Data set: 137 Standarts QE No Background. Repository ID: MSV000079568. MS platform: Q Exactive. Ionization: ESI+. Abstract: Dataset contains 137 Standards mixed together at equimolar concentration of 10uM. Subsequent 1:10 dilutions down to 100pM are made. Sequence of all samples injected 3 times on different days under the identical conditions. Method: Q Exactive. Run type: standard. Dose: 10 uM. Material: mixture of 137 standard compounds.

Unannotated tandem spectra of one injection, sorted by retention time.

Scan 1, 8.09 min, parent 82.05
strong (>30%): 82.0209
medium (5-30%): 82.0531 82.0655
weak (<5%): 81.0453 82.0487

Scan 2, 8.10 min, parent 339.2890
strong (>30%): 81.0704 83.0860 95.0859 97.1016 107.0856 109.1014 111.1171 121.1012 135.1167 149.1323 247.2423 265.2520 339.2888
medium (5-30%): 85.1019 93.0704 111.0808 123.1169 139.1110

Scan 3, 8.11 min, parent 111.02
strong (>30%): 88.0047
medium (5-30%): 94.0656 97.0099
weak (<5%): 78.9993 93.0701

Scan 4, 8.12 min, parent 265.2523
strong (>30%): 81.0704 83.0860 95.0859 97.1015 109.1014 121.1013 135.1169 149.1323 247.2418 265.2523
medium (5-30%): 79.0548 93.0704 97.0651 107.0859 111.0809 111.1171 123.1168 163.1482

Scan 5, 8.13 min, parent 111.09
strong (>30%): 88.0047 111.0919
medium (5-30%): 97.0099
weak (<5%): 94.0656

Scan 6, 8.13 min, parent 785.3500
strong (>30%): 346.0955 347.1010 348.1075 361.1042 362.1127 454.1428 455.1473
medium (5-30%): 107.0855 151.0751 163.0150 345.0875 360.0972 441.1289 442.1373 456.1569 483.1774 484.1868 512.1771

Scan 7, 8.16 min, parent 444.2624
strong (>30%): 103.0757
medium (5-30%): 147.1016 239.0954

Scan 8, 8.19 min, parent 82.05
strong (>30%): 82.0209
medium (5-30%): 81.0453 82.0485 82.0531 82.0656

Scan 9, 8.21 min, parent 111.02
strong (>30%): 88.0047
medium (5-30%): 94.0654 97.0100

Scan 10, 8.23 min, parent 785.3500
strong (>30%): 346.0946 347.1023 348.1081 361.1055 362.1125 455.1481
medium (5-30%): 151.0758 360.0982 454.1382 456.1536 483.1777 484.1839 512.1794
weak (<5%): 349.1108 442.1393 511.1707 523.2072

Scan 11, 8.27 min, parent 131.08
strong (>30%): 88.0047 97.0100
medium (5-30%): 85.0765 87.0046 115.9643
weak (<5%): 113.9641

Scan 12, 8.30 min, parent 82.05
strong (>30%): 82.0485 82.0531
medium (5-30%): 80.0504
weak (<5%): 76.9168

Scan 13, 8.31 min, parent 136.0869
strong (>30%): 95.0609 136.0868
medium (5-30%): 96.0685 109.0762
weak (<5%): 91.0546 119.0606

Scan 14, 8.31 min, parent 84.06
strong (>30%): 84.0450 84.0643
medium (5-30%): 84.0563 84.0814

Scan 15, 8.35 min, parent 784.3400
strong (>30%): 345.0862 347.1026 348.1101 511.1714
medium (5-30%): 346.0932 361.1088 362.1134 454.1411 456.1510 482.1702 483.1755 512.1821 522.2073 540.2081 639.2958 674.2802

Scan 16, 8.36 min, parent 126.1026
strong (>30%): 109.0763 126.1027
medium (5-30%): 82.0657 83.0609 85.0766 86.0843
weak (<5%): 84.0561 84.0687 84.0812 84.9602 96.0812 99.0920 111.0793

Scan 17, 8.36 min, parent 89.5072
strong (>30%): 87.0045
medium (5-30%): 77.9993

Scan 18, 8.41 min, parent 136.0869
strong (>30%): 95.0607 136.0867
medium (5-30%): 96.0685 109.0762
weak (<5%): 83.0607 91.0548 94.0656 98.0286 119.0605 126.0208

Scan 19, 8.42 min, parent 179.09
strong (>30%): 137.0821
medium (5-30%): 95.0609 134.9561 150.9511 152.9664 179.0925
weak (<5%): 136.0868

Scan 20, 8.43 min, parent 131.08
strong (>30%): 88.0047 97.0098
medium (5-30%): 85.0766 87.0044 98.0477 113.9639 115.9642
weak (<5%): 89.9404

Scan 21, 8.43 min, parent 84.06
strong (>30%): 84.0449
medium (5-30%): 84.0563 84.0643
weak (<5%): 84.0813

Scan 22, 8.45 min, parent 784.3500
strong (>30%): 347.1024
medium (5-30%): 345.0862 346.0927 348.1110 360.0980 361.1060 362.1138 454.1400 482.1703 511.1710 512.1816 522.2002 540.2111 639.2916 674.2847
weak (<5%): 483.1791 620.2695 734.3054

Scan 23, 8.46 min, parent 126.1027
strong (>30%): 109.0763 126.1027
medium (5-30%): 82.0656 83.0609 84.0563 85.0765 86.0843
weak (<5%): 81.0453 84.0687 84.0812 96.0812 97.0766 98.0717 99.0920 111.0793 112.0633

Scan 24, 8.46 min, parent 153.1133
strong (>30%): 112.0871 153.1134
medium (5-30%): 85.0765 95.0606 110.0716 111.0799 111.0919 136.0868
weak (<5%): 97.0653

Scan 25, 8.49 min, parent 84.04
strong (>30%): 84.0449
medium (5-30%): 84.0563 84.0643
weak (<5%): 84.0812

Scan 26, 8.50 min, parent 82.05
strong (>30%): 81.0451 82.0209 82.0486 82.0531 82.0658

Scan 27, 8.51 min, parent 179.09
strong (>30%): 137.0821
medium (5-30%): 95.0608 134.9561 150.9509 179.0928
weak (<5%): 120.0556

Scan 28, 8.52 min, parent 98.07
strong (>30%): 98.0717
medium (5-30%): 81.0453 87.0046
weak (<5%): 77.9993 90.9482

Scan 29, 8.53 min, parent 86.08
strong (>30%): 86.0436 86.0606 86.0799 86.0845 86.0968
medium (5-30%): 85.0767 86.0378 86.0735
weak (<5%): 86.0063

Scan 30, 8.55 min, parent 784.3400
strong (>30%): 347.1022 511.1741
medium (5-30%): 345.0864 346.0938 348.1103 360.0960 361.1066 362.1140 454.1370 455.1447 482.1714 512.1821 522.2029 540.2089 639.2917 674.2841
weak (<5%): 725.3261 752.3116
